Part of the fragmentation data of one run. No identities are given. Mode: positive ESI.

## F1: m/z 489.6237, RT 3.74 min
89.058 (551), 99.066 (77), 124.080 (156), 133.087 (999), 144.077 (366), 154.087 (82), 164.064 (82), 166.093 (228), 177.114 (233), 188.105 (228), 189.087 (90), 197.110 (90), 210.116 (200), 212.088 (82), 221.133 (100), 232.136 (143), 243.152 (151), 254.144 (133), 265.171 (87), 288.232 (79), 309.245 (74), 315.226 (82), 333.196 (74), 343.197 (82), 373.169 (74), 375.195 (74), 393.168 (102), 410.007 (82)

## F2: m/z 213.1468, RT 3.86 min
89.060 (126), 125.986 (66), 131.930 (36), 134.944 (60), 143.997 (77), 149.939 (104), 151.112 (43), 154.159 (60), 155.974 (62), 171.111 (77), 176.961 (51), 177.157 (43), 193.904 (38), 213.145 (999)

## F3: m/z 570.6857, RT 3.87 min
87.042 (107), 89.058 (372), 90.061 (81), 102.067 (132), 121.107 (78), 124.084 (175), 133.086 (999), 146.093 (199), 147.113 (76), 155.103 (322), 163.121 (83), 164.106 (85), 166.089 (302), 167.095 (103), 177.103 (175), 184.074 (90), 199.128 (233), 211.086 (72), 217.110 (85), 221.139 (90), 232.131 (155), 243.153 (143), 254.140 (76), 266.163 (83), 276.160 (110), 300.186 (92), 509.195 (81), 551.680 (78)

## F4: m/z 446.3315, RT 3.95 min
89.065 (59), 100.075 (38), 104.104 (40), 120.089 (46), 128.078 (43), 129.072 (40), 133.084 (52), 137.062 (38), 149.097 (48), 161.131 (55), 169.110 (54), 189.160 (50), 213.174 (67), 273.198 (43), 299.982 (51), 301.076 (40), 312.878 (47), 338.757 (46), 368.031 (43), 409.731 (47), 426.304 (450), 427.307 (113), 428.315 (999), 429.320 (245), 430.262 (66), 443.135 (52), 444.306 (133), 446.330 (206)

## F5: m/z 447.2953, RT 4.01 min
80.950 (45), 95.085 (36), 128.071 (98), 143.014 (36), 155.068 (36), 162.132 (38), 168.110 (40), 175.094 (40), 177.135 (43), 210.075 (60), 263.073 (49), 271.204 (40), 273.051 (45), 385.284 (64), 386.120 (38), 387.230 (38), 427.301 (77), 428.225 (42), 428.314 (697), 429.315 (208), 430.327 (134), 431.259 (45), 431.333 (100), 439.832 (56), 444.318 (95), 445.240 (106), 445.316 (70), 447.294 (999)

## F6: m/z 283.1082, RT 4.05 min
111.040 (25), 128.053 (28), 153.059 (26), 171.081 (29), 177.170 (36), 179.062 (79), 180.068 (424), 181.074 (100), 182.078 (39), 195.093 (33), 198.104 (28), 205.084 (56), 206.088 (25), 208.063 (190), 209.016 (34), 212.057 (39), 223.084 (73), 223.172 (29), 224.091 (48), 236.062 (25), 251.082 (802), 252.083 (150), 269.090 (554), 270.099 (59), 283.108 (999)

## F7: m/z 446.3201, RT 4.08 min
117.090 (76), 124.081 (71), 128.074 (104), 162.136 (99), 178.123 (64), 199.115 (59), 235.182 (54), 255.096 (59), 271.204 (90), 283.166 (80), 327.074 (87), 337.175 (57), 369.867 (64), 373.180 (61), 381.132 (57), 400.949 (66), 404.935 (78), 408.241 (104), 421.969 (64), 427.258 (118), 428.314 (999), 429.256 (71), 429.316 (392), 430.315 (64), 440.034 (85), 443.070 (61), 444.304 (80), 446.323 (317)

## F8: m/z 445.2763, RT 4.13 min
122.064 (67), 125.032 (84), 126.090 (74), 131.081 (67), 146.977 (91), 147.046 (84), 156.104 (289), 160.125 (98), 161.135 (172), 202.106 (84), 227.939 (87), 251.126 (81), 265.179 (74), 271.201 (175), 285.054 (74), 323.232 (71), 357.189 (77), 360.029 (84), 369.159 (71), 375.161 (91), 381.280 (77), 390.170 (84), 395.017 (114), 402.040 (108), 425.186 (87), 428.317 (135), 429.327 (98), 445.276 (999)

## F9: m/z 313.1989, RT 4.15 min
82.946 (62), 97.066 (94), 119.087 (105), 139.022 (65), 147.078 (60), 159.073 (65), 166.136 (74), 167.042 (57), 189.124 (91), 196.042 (85), 199.037 (57), 207.084 (88), 211.103 (82), 218.914 (51), 221.114 (79), 223.125 (45), 227.079 (79), 239.099 (54), 243.092 (54), 249.069 (91), 251.130 (85), 272.146 (51), 277.213 (60), 311.145 (233), 311.195 (51), 313.199 (999)

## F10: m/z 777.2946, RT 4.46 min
127.075 (119), 136.920 (93), 149.027 (77), 193.050 (84), 237.071 (110), 274.971 (93), 333.110 (97), 334.077 (103), 353.196 (90), 354.986 (87), 391.257 (77), 411.002 (77), 463.859 (106), 489.337 (97), 494.926 (103), 497.740 (122), 535.054 (113), 569.216 (93), 597.364 (84), 616.311 (103), 617.002 (97), 625.822 (84), 690.406 (97), 694.042 (90), 709.391 (81), 726.436 (100), 739.733 (116), 777.292 (999)

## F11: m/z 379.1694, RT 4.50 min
75.025 (27), 94.067 (44), 121.100 (30), 131.083 (38), 144.978 (24), 146.082 (44), 149.062 (39), 159.108 (48), 173.002 (29), 173.096 (32), 199.038 (60), 219.131 (50), 247.094 (33), 249.128 (30), 252.189 (24), 260.136 (30), 266.183 (50), 295.150 (33), 319.157 (128), 320.156 (35), 321.177 (48), 333.202 (39), 343.231 (35), 351.237 (42), 366.994 (41), 375.838 (26), 377.172 (39), 379.173 (999)

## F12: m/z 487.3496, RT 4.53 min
107.088 (158), 161.129 (198), 175.113 (152), 181.129 (116), 189.165 (155), 199.149 (152), 205.159 (125), 211.152 (174), 225.164 (134), 231.137 (110), 271.205 (311), 272.207 (177), 299.233 (131), 301.166 (107), 381.277 (131), 382.288 (113), 402.476 (113), 410.309 (280), 411.306 (192), 428.317 (999), 429.321 (436), 430.326 (113), 432.181 (116), 441.825 (152), 443.102 (125), 451.320 (128), 470.338 (189), 471.337 (134)

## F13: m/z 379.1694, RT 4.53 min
135.116 (72), 151.090 (85), 161.100 (115), 173.043 (118), 177.112 (72), 177.128 (118), 178.137 (108), 179.143 (72), 181.137 (89), 256.063 (92), 290.937 (122), 298.224 (72), 319.157 (108), 319.915 (66), 320.151 (76), 321.170 (227), 323.127 (85), 341.243 (66), 342.259 (69), 354.916 (108), 357.206 (66), 361.246 (53), 361.311 (89), 377.174 (69), 377.219 (56), 377.258 (62), 379.172 (999)

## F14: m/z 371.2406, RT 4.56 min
87.043 (65), 131.068 (82), 139.095 (85), 161.131 (76), 167.114 (106), 171.116 (65), 180.982 (62), 184.921 (94), 191.105 (62), 203.174 (59), 204.870 (56), 205.021 (76), 225.145 (65), 234.912 (97), 237.150 (126), 245.213 (68), 263.009 (62), 273.929 (59), 329.191 (59), 330.178 (56), 338.921 (68), 341.782 (103), 348.747 (103), 355.254 (65), 355.311 (85), 358.009 (68), 369.211 (71), 371.241 (999)

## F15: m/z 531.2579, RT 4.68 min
83.083 (93), 89.057 (76), 105.074 (107), 159.082 (76), 161.066 (81), 189.165 (79), 223.170 (81), 226.053 (67), 275.196 (98), 280.153 (98), 305.109 (70), 366.160 (95), 383.183 (65), 387.282 (73), 397.161 (107), 401.242 (126), 412.714 (79), 427.020 (93), 433.251 (81), 445.285 (70), 481.250 (76), 483.203 (65), 511.268 (118), 513.073 (79), 513.252 (73), 527.367 (90), 528.326 (90), 531.255 (999)

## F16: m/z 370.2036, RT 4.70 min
85.063 (56), 116.073 (96), 119.089 (59), 121.099 (56), 133.101 (132), 140.051 (59), 148.048 (59), 151.072 (70), 151.111 (54), 157.105 (143), 158.997 (59), 165.129 (76), 173.096 (113), 175.138 (54), 176.137 (67), 185.095 (54), 189.166 (80), 209.022 (54), 217.141 (63), 218.044 (61), 249.021 (61), 262.858 (52), 310.148 (52), 310.196 (117), 325.135 (80), 350.112 (76), 368.230 (61), 370.208 (999)

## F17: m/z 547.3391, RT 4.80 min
111.039 (83), 124.087 (88), 125.094 (78), 149.107 (83), 174.999 (67), 211.124 (70), 221.154 (93), 255.149 (316), 256.151 (114), 257.160 (62), 293.082 (70), 304.153 (98), 309.032 (75), 323.138 (72), 335.198 (67), 347.190 (85), 349.214 (62), 351.217 (75), 362.221 (72), 415.148 (65), 422.242 (999), 423.248 (137), 457.871 (67), 483.240 (78), 489.321 (75), 512.394 (106), 545.151 (88), 545.345 (225)

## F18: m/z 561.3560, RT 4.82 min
89.060 (453), 122.056 (421), 184.990 (328), 185.104 (421), 189.129 (531), 223.177 (375), 241.081 (390), 252.149 (437), 265.183 (468), 365.192 (359), 370.247 (343), 386.052 (375), 395.153 (328), 401.075 (468), 402.212 (531), 408.169 (359), 411.113 (406), 420.238 (328), 445.213 (359), 501.046 (359), 519.027 (500), 519.628 (343), 527.221 (421), 542.418 (437), 545.316 (999), 558.310 (468), 559.291 (359), 559.333 (328)

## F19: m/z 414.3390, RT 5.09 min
91.054 (77), 129.036 (56), 157.098 (67), 164.926 (56), 172.135 (64), 175.117 (67), 177.124 (62), 185.133 (87), 189.124 (67), 221.110 (69), 225.160 (64), 248.025 (49), 272.206 (69), 273.230 (77), 321.236 (54), 327.229 (56), 327.275 (62), 344.131 (51), 356.122 (67), 359.155 (67), 386.194 (77), 394.323 (105), 405.130 (98), 411.200 (72), 412.187 (80), 412.219 (92), 412.321 (92), 414.336 (999)

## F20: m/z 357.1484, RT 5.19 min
92.056 (61), 109.094 (85), 129.068 (53), 161.134 (58), 167.051 (66), 169.156 (48), 194.077 (90), 223.199 (61), 277.191 (74), 323.228 (138), 332.185 (58), 333.134 (82), 333.197 (56), 339.232 (48), 349.770 (69), 353.278 (48), 355.244 (66), 357.147 (999)

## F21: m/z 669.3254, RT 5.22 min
119.068 (49), 137.063 (75), 141.090 (82), 188.092 (78), 191.109 (49), 225.058 (49), 232.128 (80), 288.210 (54), 326.851 (68), 335.167 (59), 339.154 (85), 344.138 (54), 353.175 (49), 357.109 (118), 357.148 (999), 358.149 (198), 364.198 (73), 391.155 (61), 430.216 (59), 455.236 (57), 540.292 (49), 550.337 (64), 601.048 (61), 630.039 (52), 630.707 (49), 632.365 (61), 638.816 (52), 667.338 (78)

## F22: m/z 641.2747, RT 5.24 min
80.053 (56), 122.100 (56), 124.120 (56), 145.051 (61), 199.150 (357), 200.149 (59), 257.190 (111), 313.276 (115), 324.122 (56), 330.177 (52), 343.193 (63), 344.155 (67), 357.153 (89), 391.147 (63), 402.197 (78), 417.181 (52), 461.215 (87), 471.884 (72), 521.241 (132), 561.312 (52), 579.276 (72), 580.279 (65), 581.257 (279), 582.259 (113), 583.264 (74), 595.722 (52), 639.311 (219), 641.281 (999)

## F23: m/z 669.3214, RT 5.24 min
89.061 (82), 128.064 (53), 149.132 (61), 175.138 (48), 183.924 (40), 199.061 (44), 204.083 (44), 221.136 (40), 261.127 (44), 273.260 (46), 314.184 (49), 341.236 (53), 343.149 (63), 355.126 (40), 357.146 (999), 358.148 (192), 359.149 (72), 379.070 (42), 401.175 (40), 411.210 (112), 462.135 (57), 467.237 (42), 550.249 (55), 571.130 (40), 611.388 (70), 649.166 (46), 666.486 (49), 667.401 (55)

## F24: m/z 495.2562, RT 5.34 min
89.059 (65), 91.055 (72), 95.085 (133), 125.136 (74), 133.093 (63), 148.122 (87), 175.146 (112), 176.150 (82), 199.077 (72), 215.179 (72), 235.173 (72), 257.151 (93), 317.173 (68), 325.280 (169), 326.284 (80), 377.199 (125), 385.201 (68), 427.189 (68), 435.232 (154), 436.259 (76), 437.235 (74), 438.221 (82), 446.141 (108), 449.221 (68), 452.150 (97), 455.276 (68), 493.237 (158), 495.259 (999)

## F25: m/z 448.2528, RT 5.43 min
116.068 (164), 132.011 (174), 143.067 (106), 152.058 (103), 159.115 (97), 162.990 (116), 173.003 (119), 188.998 (97), 213.162 (100), 277.008 (122), 361.052 (97), 377.264 (97), 383.099 (135), 383.150 (142), 388.228 (216), 403.142 (100), 405.157 (177), 410.236 (106), 419.169 (261), 420.190 (97), 421.130 (264), 422.126 (148), 426.133 (470), 437.191 (97), 442.189 (184), 444.148 (193), 445.155 (135), 448.251 (999)

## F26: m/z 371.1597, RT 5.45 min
81.031 (64), 95.085 (92), 109.099 (107), 121.067 (89), 133.099 (74), 147.084 (83), 164.150 (110), 177.019 (64), 213.163 (64), 219.118 (67), 251.193 (70), 255.086 (52), 268.269 (80), 285.007 (95), 285.070 (55), 317.232 (61), 322.187 (92), 328.206 (70), 336.980 (49), 346.216 (101), 369.188 (153), 369.243 (67), 371.160 (999)

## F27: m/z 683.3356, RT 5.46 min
120.094 (63), 242.114 (59), 244.183 (82), 254.127 (106), 304.916 (73), 337.196 (75), 348.959 (82), 353.172 (61), 355.310 (84), 357.148 (999), 371.164 (802), 372.172 (108), 373.155 (160), 378.416 (66), 419.496 (66), 465.102 (59), 481.105 (68), 485.315 (70), 599.241 (106), 621.273 (77), 626.806 (70), 634.187 (68), 656.353 (75), 670.900 (66), 680.372 (106), 681.292 (84), 681.353 (98), 683.346 (80)

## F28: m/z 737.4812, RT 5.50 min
121.061 (114), 131.071 (73), 135.081 (67), 135.115 (122), 137.056 (73), 147.079 (140), 163.068 (75), 185.047 (105), 186.974 (71), 215.169 (73), 269.188 (129), 305.160 (80), 323.235 (112), 351.233 (82), 352.236 (127), 357.228 (99), 368.204 (77), 369.242 (999), 370.244 (202), 371.169 (69), 419.181 (146), 439.256 (73), 585.793 (71), 621.332 (67), 657.310 (84), 661.335 (80), 735.337 (84), 735.485 (71)

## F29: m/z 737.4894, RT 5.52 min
118.072 (143), 121.063 (326), 148.116 (148), 148.955 (228), 171.110 (336), 173.134 (143), 177.012 (203), 189.133 (173), 204.094 (158), 211.151 (143), 234.159 (129), 269.186 (178), 308.078 (134), 308.103 (148), 309.101 (158), 331.196 (134), 351.227 (168), 352.252 (163), 357.192 (134), 369.240 (999), 560.254 (138), 641.507 (143), 695.283 (134), 711.321 (232), 712.335 (138), 716.294 (168), 717.314 (173), 735.329 (302)

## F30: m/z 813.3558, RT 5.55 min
121.104 (60), 156.997 (71), 170.105 (85), 179.084 (52), 199.144 (60), 209.129 (55), 223.142 (50), 253.194 (54), 293.174 (50), 310.221 (48), 311.203 (64), 312.199 (52), 339.302 (71), 437.206 (62), 552.537 (55), 573.270 (126), 576.258 (76), 691.324 (102), 693.311 (71), 749.309 (57), 751.340 (57), 752.342 (73), 753.328 (81), 754.339 (109), 763.250 (55), 776.275 (60), 811.372 (258), 813.351 (999)

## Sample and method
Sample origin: Homo sapiens
MS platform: maXis
Study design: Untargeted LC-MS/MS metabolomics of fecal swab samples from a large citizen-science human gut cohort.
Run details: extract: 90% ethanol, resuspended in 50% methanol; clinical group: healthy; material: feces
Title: AmericanGut3K dataset
Tags: Fecal
Repository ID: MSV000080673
